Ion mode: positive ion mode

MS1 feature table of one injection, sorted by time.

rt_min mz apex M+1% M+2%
16.16 561.513 2.9e1 - -
16.16 587.528 2.1e1 - -
16.16 712.676 1.6e1 - -
16.16 145.959 1.6e1 - -
16.16 365.112 1.5e1 - -
16.16 557.555 1.4e1 - -
16.17 550.524 5.2e1 - -
16.17 622.626 4.7e1 - -
16.17 671.619 3.7e1 - -
16.17 638.655 3.5e1 - -
16.17 526.536 3.1e1 36 56
16.17 588.541 3.0e1 - -
16.17 358.316 2.7e1 - -
16.17 927.252 2.0e1 - -
16.17 112.522 1.9e1 - -
16.17 110.019 1.2e1 - -
16.18 610.609 4.0e1 - -
16.18 250.177 3.7e1 - -
16.18 690.679 2.9e1 - -
16.18 678.682 2.8e1 - -
16.18 500.507 1.4e1 - -
16.19 631.600 3.2e1 - -
16.19 186.985 1.8e1 - -
16.19 717.614 9.1e0 - -
16.19 582.582 4.4e1 - -
16.19 581.575 4.1e1 - -
16.19 478.438 8.1e0 - -
16.20 605.579 3.5e1 - -
16.20 577.553 3.0e1 - -
16.20 480.444 1.6e1 - -
16.21 534.494 3.5e1 - -
16.21 468.454 1.2e1 - -
16.22 576.547 4.8e1 - -
16.22 554.561 4.6e1 - -
16.22 550.530 4.4e1 - -
16.22 621.607 4.2e1 - -
16.22 589.547 2.2e1 - -
16.23 182.191 2.3e1 - -
16.23 625.621 2.1e1 - -
16.23 511.519 8.7e0 - -
